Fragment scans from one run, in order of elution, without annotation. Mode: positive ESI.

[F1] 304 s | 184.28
184.32 14
184.29 7
184.28 12
182.23 2
166.29 4
152.22 100
146.85 2
146.84 2
142.23 5
138.23 4
125.18 7
124.20 94
119.09 1
114.08 2
110.17 8
97.16 3
96.18 10
81.15 10
79.13 5
67.12 3
55.11 3
55.07 2

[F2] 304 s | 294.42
294.50 82
294.46 58
294.44 13
294.42 71
276.40 9
262.37 100
234.34 16
230.31 9
216.32 7
202.29 16
189.27 6
188.26 8
180.28 10
174.26 9
160.23 7
120.20 14

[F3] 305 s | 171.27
171.27 6
153.24 90
135.21 100
125.22 7
117.19 8
111.19 39
107.19 62
95.14 44
93.16 86
91.14 11
83.17 32
83.13 7
79.13 27
71.12 6
67.12 13
55.11 15
55.07 11

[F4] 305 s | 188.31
171.27 40
153.24 100
135.21 59
128.21 3
125.22 3
117.19 3
111.19 12
107.19 24
95.14 14
93.16 33
91.14 2
83.17 9
83.13 2
79.13 8
67.12 3
55.11 2
55.07 3

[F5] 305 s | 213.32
213.32 8
195.30 28
177.27 52
159.24 6
149.24 29
135.21 24
131.22 18
117.19 4
109.14 2
107.19 7
105.17 4
99.14 100
97.16 6
95.14 39
93.16 11
91.14 55
81.11 4
71.12 26
55.07 2

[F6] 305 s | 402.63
402.63 28
402.59 21
386.59 12
385.59 54
385.53 12
367.50 24
367.47 14
349.47 18
339.44 11
321.45 11
289.36 4
177.29 15
147.21 14
133.22 53
131.20 12
103.14 100
89.15 69
87.13 31

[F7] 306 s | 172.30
172.30 3
172.28 15
154.25 9
149.12 2
136.22 10
131.10 3
127.24 25
112.20 3
109.21 100
108.20 4
108.06 2
96.15 3
94.17 7
93.16 3
90.03 1
81.15 2
72.00 1
71.12 4
70.13 3
69.14 14
67.12 8

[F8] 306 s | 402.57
402.63 31
402.59 20
385.59 52
385.53 12
367.50 23
367.47 26
353.44 6
349.47 20
339.44 15
335.41 5
321.45 11
321.42 15
289.36 4
177.29 17
147.21 13
133.22 45
131.20 14
103.14 100
89.15 66
87.13 32

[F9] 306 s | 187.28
187.31 15
187.28 6
173.55 4
172.27 14
169.25 7
155.22 14
153.24 4
137.20 8
127.20 100
127.16 2
123.20 5
113.14 1
109.17 30
95.14 42
88.11 5
85.15 18
83.13 5
81.15 26
79.13 5
55.07 2

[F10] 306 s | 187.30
187.31 19
187.30 6
187.28 6
178.14 1
173.54 13
172.27 13
169.25 7
155.22 16
137.20 9
127.20 100
127.16 4
123.20 5
120.09 3
109.17 32
95.14 40
88.11 8
85.15 15
85.11 2
83.13 7
81.15 31
55.11 5
55.07 2

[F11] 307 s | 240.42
240.43 3
240.42 2
240.40 2
240.36 2
240.35 1
240.32 4
223.38 13
208.27 5
181.27 1
180.28 1
180.24 2
166.25 1
147.25 15
139.18 1
133.22 2
103.18 90
89.15 3
59.11 100

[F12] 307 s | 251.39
251.42 17
251.39 22
251.35 4
251.30 2
234.35 3
233.40 8
233.36 3
219.33 9
206.32 4
205.37 4
191.31 9
180.28 89
173.54 4
163.24 6
121.18 6
120.20 100
59.11 10

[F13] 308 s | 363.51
363.59 16
363.55 49
363.52 78
363.48 7
363.44 3
346.47 7
345.49 8
332.46 7
331.46 38
323.48 4
304.42 4
303.43 6
288.43 14
287.42 100
214.32 7
213.31 7
173.55 4

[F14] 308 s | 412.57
397.54 53
397.51 44
379.51 100
379.48 64
365.45 14
361.49 52
361.45 25
351.49 35
351.46 32
347.46 24
347.42 13
343.46 21
333.46 46
333.43 28
319.40 19
315.43 23
305.40 19
301.41 19
273.38 25
169.22 19
155.19 15
127.16 12

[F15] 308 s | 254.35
254.46 31
254.43 99
254.39 100
254.37 27
254.35 44
236.36 34
222.30 18
208.30 17
204.30 52
198.28 73
194.27 23
180.28 16
176.28 22
176.25 16
173.54 40
166.25 17

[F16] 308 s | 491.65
491.80 13
491.73 57
491.69 100
491.65 24
475.65 18
474.65 37
474.62 20
473.66 20
460.63 25
459.63 14
457.62 13
457.59 23
439.59 14
439.56 22
438.58 14
425.53 16
411.54 19
397.51 15
379.48 12
202.29 14
173.55 17
173.54 29

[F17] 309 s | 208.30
208.38 17
208.34 28
208.30 100
190.35 4
190.31 5
190.27 8
190.24 5
176.25 6
173.54 5
167.24 5
166.25 16
164.27 5
162.29 4
162.25 16
149.24 5
149.21 3
148.22 6
144.14 7
126.11 12
121.10 5
103.07 16
85.04 70

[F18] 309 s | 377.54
377.62 12
377.58 57
377.55 100
377.52 30
360.50 13
359.52 13
359.48 9
345.49 16
343.48 9
337.47 12
317.46 9
243.33 25
235.34 28
175.26 18
173.55 8
173.54 11
69.10 6

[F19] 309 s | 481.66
467.65 15
467.62 91
467.58 52
466.64 51
466.60 33
465.65 27
449.63 28
449.59 100
449.55 61
448.61 35
435.53 20
431.60 33
431.56 64
431.53 21
421.57 33
413.53 30
403.54 47
403.50 29
389.51 27
389.47 14
371.44 15

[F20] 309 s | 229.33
229.29 6
211.31 26
193.28 44
183.28 32
179.25 22
169.22 8
165.25 100
151.22 34
147.23 33
146.86 6
146.84 6
133.23 21
123.20 30
119.20 22
111.15 18
105.17 35
93.16 32
91.14 21
85.11 6
81.15 20
79.13 17
55.07 12

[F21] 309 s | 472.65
457.62 44
457.59 32
439.60 100
439.56 98
421.57 76
421.53 53
411.54 35
407.50 33
393.54 37
393.51 55
389.47 13
379.48 36
375.52 33
375.48 39
361.49 36
361.45 44
347.46 30
343.42 16
173.54 37

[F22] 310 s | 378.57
378.60 89
378.57 100
378.53 30
378.49 7
362.48 5
361.53 11
361.50 12
360.50 6
347.51 6
347.47 17
319.45 7
250.33 29
235.34 10
232.31 23
175.26 7
173.54 9
69.10 3

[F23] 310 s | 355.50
355.58 44
355.54 100
355.50 42
339.48 23
339.44 24
338.50 19
338.46 53
337.47 21
324.43 20
323.44 19
321.45 28
321.42 32
320.43 19
306.40 26
303.42 18
278.38 22

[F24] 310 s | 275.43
275.43 15
275.41 16
258.39 13
257.38 9
215.35 3
212.34 7
198.31 7
184.32 5
175.26 22
169.25 3
146.26 76
142.19 2
130.18 9
102.16 4
86.18 100
84.13 34

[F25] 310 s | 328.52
328.54 7
328.52 11
328.50 6
328.46 7
328.41 2
311.48 25
293.43 4
293.39 4
275.40 4
177.29 6
161.24 6
133.22 14
121.22 4
118.17 4
117.17 100
103.14 2
99.08 2
89.15 26
59.11 22

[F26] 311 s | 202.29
202.36 4
202.32 2
202.29 19
170.23 10
160.23 100
158.25 1
145.20 7
144.19 3
143.21 10
142.21 5
132.21 1
117.17 1
115.17 2

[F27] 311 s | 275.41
275.46 4
275.43 15
275.41 27
258.39 12
257.38 14
243.38 3
215.35 11
212.34 7
198.31 7
184.32 5
175.26 36
146.26 81
130.18 8
102.16 11
86.18 100
84.13 31

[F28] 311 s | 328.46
328.54 12
328.52 20
328.50 11
328.46 7
328.41 2
311.48 26
311.46 6
311.42 6
293.43 9
293.39 7
275.40 8
177.29 6
161.24 7
133.22 14
117.17 100
103.14 3
99.08 3
89.15 24
59.11 20

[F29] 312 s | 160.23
160.27 5
160.23 100
145.20 34
144.19 20
139.05 3
132.73 3
132.21 6
120.20 3
117.17 7
114.20 7
113.22 3
100.21 5
83.95 3
61.93 2
60.94 3
52.15 3

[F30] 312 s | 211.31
211.35 17
211.31 19
195.29 37
193.28 43
179.25 21
165.25 64
151.23 27
147.23 21
129.08 5
123.20 18
123.17 3
119.20 15
119.18 100
115.09 4
111.15 20
109.17 23
95.14 27
94.16 59
91.14 17
81.11 5
55.07 10

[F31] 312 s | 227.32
227.40 3
227.36 2
227.33 1
227.32 1
195.26 1
181.27 2
177.23 1
167.24 100
153.21 33
149.24 1
149.21 2
139.21 6
135.18 2
125.18 2
121.18 3
107.16 89
93.16 2
79.13 2

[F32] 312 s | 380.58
380.62 25
380.58 100
380.55 35
380.51 18
363.51 16
363.48 9
362.52 10
362.48 8
349.49 15
345.48 8
321.46 8
251.34 8
233.31 10
166.25 8
136.21 7
120.20 13

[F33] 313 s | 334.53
334.57 7
334.53 100
334.50 10
334.46 3
317.46 2
317.43 2
316.50 12
303.43 4
293.44 2
288.48 1
234.38 2
190.35 2
182.30 2
176.32 2
173.54 2
130.22 2

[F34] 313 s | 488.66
488.72 64
488.69 35
488.65 15
471.65 19
471.62 31
454.59 34
453.62 57
453.59 100
453.55 21
435.60 47
435.56 73
425.56 30
421.53 38
417.57 36
407.54 50
407.50 18
403.50 26
393.51 29
389.51 34
375.48 39
361.49 26
327.58 43

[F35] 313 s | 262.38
262.44 2
262.38 100
234.36 17
220.29 22
217.31 41
216.33 4
202.26 17
199.28 5
174.24 5
173.28 4
167.24 3
153.21 1
149.18 14
148.20 3
147.20 1
131.15 1
86.18 11
69.14 13

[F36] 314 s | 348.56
348.60 1
348.56 100
348.53 9
348.51 2
348.49 5
331.46 2
317.46 1
317.43 3
316.50 4
298.48 1
289.40 1
288.48 1
270.45 1
173.54 1
124.23 5

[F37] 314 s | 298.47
298.50 37
298.47 100
298.42 6
281.42 9
280.44 21
266.44 5
266.41 7
263.39 4
248.39 9
224.39 4
210.39 11
198.31 4
184.29 16
170.26 7
127.16 2
99.14 10
87.13 5

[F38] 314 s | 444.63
444.68 66
444.65 36
444.62 47
427.58 64
427.55 35
409.55 100
409.52 72
395.49 28
391.53 73
381.50 33
377.46 21
373.50 29
363.50 46
363.47 34
349.44 29
345.48 39
331.45 30
331.41 16
287.44 55

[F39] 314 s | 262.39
262.44 2
262.40 1
262.38 100
234.36 17
220.29 24
217.31 44
216.33 4
202.26 17
199.28 5
174.24 5
173.28 4
167.24 2
149.18 14
148.20 3
131.15 1
105.15 1
86.18 11
69.14 13

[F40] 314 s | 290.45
290.50 10
290.46 38
290.45 13
273.40 7
227.35 30
185.30 8
169.25 100
167.27 13
157.28 5
139.25 16
127.20 23
123.20 7
121.22 9
111.15 13
109.17 19
101.16 16

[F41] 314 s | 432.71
432.71 8
416.67 12
415.67 73
371.60 5
327.53 4
309.50 1
283.46 3
239.39 2
221.36 6
178.29 2
177.29 25
175.27 1
173.55 1
134.22 4
133.22 79
131.20 3
90.15 3
89.15 100
87.13 5

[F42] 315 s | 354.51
354.62 16
354.58 100
354.54 98
354.51 18
337.47 8
337.46 7
336.48 11
323.44 9
322.45 8
319.43 10
319.40 3
294.46 21
180.32 8
173.54 7
154.24 8
102.16 21
94.16 8

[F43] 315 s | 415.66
415.67 9
415.60 10
399.53 24
381.53 22
381.50 40
363.50 17
363.47 22
353.47 19
349.44 9
335.45 20
331.41 7
289.39 10
216.34 66
177.29 17
159.22 13
133.22 67
123.24 13
103.14 9
89.15 100

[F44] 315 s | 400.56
400.68 28
400.61 41
400.56 29
383.51 69
382.65 30
382.53 21
365.52 35
365.49 100
365.45 24
347.49 29
347.46 37
337.46 40
333.43 24
319.43 54
305.40 25
301.41 22
287.38 25
273.38 21
164.23 35

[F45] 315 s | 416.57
416.64 25
399.52 32
381.53 25
381.50 63
363.50 25
363.47 35
353.47 33
349.44 18
335.48 15
335.45 29
321.42 22
317.42 16
303.39 16
285.36 7
216.34 100
159.22 21
123.24 26
115.15 7
103.14 12

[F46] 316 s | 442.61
442.75 10
442.61 41
425.57 56
408.54 21
407.57 26
407.54 100
407.50 20
393.51 21
389.55 24
389.51 56
389.47 11
379.51 35
375.48 22
361.49 45
347.46 29
343.46 22
329.43 24
315.44 21
301.41 23
169.22 12

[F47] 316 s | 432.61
432.71 8
432.67 3
432.63 3
416.67 9
415.67 64
397.54 3
397.51 2
371.60 4
327.53 3
221.36 5
177.29 20
173.55 3
173.54 3
134.22 3
133.22 71
131.20 3
130.22 2
90.15 2
89.15 100
87.13 6

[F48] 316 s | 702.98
702.99 65
684.96 18
671.93 40
670.93 64
643.91 16
642.90 37
624.88 17
353.49 23
287.41 16
273.38 17
270.37 13
269.38 29
255.35 65
227.33 25
210.29 36
182.26 81
173.55 50
173.54 19
161.25 18
150.20 42
144.21 100
84.13 16

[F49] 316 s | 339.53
339.53 100
339.49 3
325.49 5
324.49 33
322.45 2
309.45 8
293.44 3
280.43 3
265.42 8
252.39 3
251.39 36
234.34 2
203.31 6
202.32 2
175.29 3
88.13 12

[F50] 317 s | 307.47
307.51 17
307.47 100
307.43 31
290.43 7
289.44 40
289.40 13
276.40 7
275.41 45
275.38 9
248.37 54
247.35 29
233.36 14
230.31 20
220.31 11
202.29 9
136.21 14

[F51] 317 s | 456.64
456.67 32
456.64 56
440.60 28
439.60 53
439.56 36
422.57 29
421.57 100
421.53 44
407.50 17
403.54 59
403.50 31
393.54 31
389.51 29
385.51 26
375.52 36
361.49 34
357.49 28
343.46 28
343.42 11
127.16 12

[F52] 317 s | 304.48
304.53 25
304.49 100
304.46 44
287.43 9
269.40 7
251.38 8
185.30 14
169.25 18
167.27 8
165.25 7
139.25 10
127.20 19
121.22 7
111.15 6
109.17 9
103.14 8
101.16 12
85.11 3

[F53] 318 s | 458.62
458.68 10
458.65 44
458.62 19
441.61 28
441.58 60
423.58 51
423.55 100
423.51 13
409.52 25
405.56 46
405.52 56
395.53 40
391.49 26
387.53 22
377.50 44
377.46 9
373.46 16
363.47 25
359.47 22
345.44 24
331.41 10

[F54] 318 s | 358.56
358.56 100
358.50 7
341.46 12
323.43 20
305.44 7
305.40 11
295.41 10
281.38 8
277.38 11
263.35 9
249.36 6
231.33 7
231.29 3
219.32 6
189.28 8
173.54 7
148.26 69

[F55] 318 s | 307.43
307.51 9
307.47 100
307.43 21
289.44 60
289.40 10
275.41 25
275.38 6
261.42 5
248.37 24
247.39 4
247.35 12
233.36 9
230.31 7
229.36 8
229.32 4
220.31 6

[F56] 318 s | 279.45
279.49 10
279.45 38
279.44 22
279.41 34
279.37 100
262.40 11
262.37 9
248.37 9
248.34 8
247.39 10
247.38 17
247.36 17
234.34 17
229.36 8
220.28 6
219.36 15
219.27 35
201.25 9
151.23 11
149.17 14

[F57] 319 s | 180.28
180.35 12
180.33 3
180.32 17
180.28 100
180.24 5
178.26 5
173.54 4
166.21 4
162.25 9
152.26 20
148.19 4
146.86 2
146.85 2
138.19 10
134.23 4
122.22 9
121.18 4
120.20 57
103.16 3
98.09 3
93.16 3
57.02 11

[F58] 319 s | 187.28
187.28 10
169.25 9
151.22 20
141.23 14
137.20 2
127.20 2
123.20 100
109.17 2
105.17 19
97.16 2
95.18 71
95.14 2
93.16 2
88.11 1
81.15 40
79.13 28
67.12 8
55.07 3

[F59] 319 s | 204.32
204.38 15
204.34 100
204.30 6
204.27 3
189.30 5
187.28 51
176.32 4
169.25 21
161.28 6
151.23 18
141.23 21
123.20 71
105.17 11
101.12 2
95.18 35
81.15 25
79.13 13
55.07 1

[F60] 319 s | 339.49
339.53 100
339.49 4
324.49 32
322.45 3
309.45 7
307.43 3
293.44 3
280.43 5
265.42 8
251.39 27
234.34 2
203.31 4
202.32 3
175.29 3
124.20 3
88.13 11

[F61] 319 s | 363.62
363.62 100
363.59 27
363.55 14
363.52 17
346.51 3
346.47 3
345.49 3
332.44 2
331.49 2
331.46 3
319.52 6
246.43 2
119.20 3
118.17 2
105.17 5
95.18 2

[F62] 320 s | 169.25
169.25 23
169.22 6
169.21 2
151.23 21
128.23 13
125.18 5
123.20 100
111.15 10
109.21 11
109.17 62
109.14 1
105.17 15
99.14 6
95.18 60
95.14 66
85.11 1
81.15 47
79.13 33
71.12 6
69.10 2
67.12 22
55.07 4

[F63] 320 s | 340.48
340.59 21
340.55 36
340.53 43
340.51 100
340.48 13
325.49 20
308.42 9
280.43 20
252.39 14
235.37 12
203.31 29
202.32 12
175.29 16
95.18 12
88.13 74
80.13 13

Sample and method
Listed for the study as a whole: Synechococcus, environmental samples
Instrument: Orbitrap ID-X
Study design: Interlaboratory comparison of LC-MS analysis of marine dissolved organic matter and algal extracts. Samples include algal extracts (A), a mixture (M), and dilutions/mixtures thereof, with blanks and QC mixes measured in triplicate in positive mode.
Preparation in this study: Solid-phase extraction (PPL) of marine DOM and algal extracts; LC-MS/MS on Orbitrap ID-X, positive mode, data-dependent MS2.
This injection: extract: PPL solid-phase extraction; method: Orbitrap ID-X, positive mode, MS2
Title: DOM Interlab-LCMS 2021 - lab13
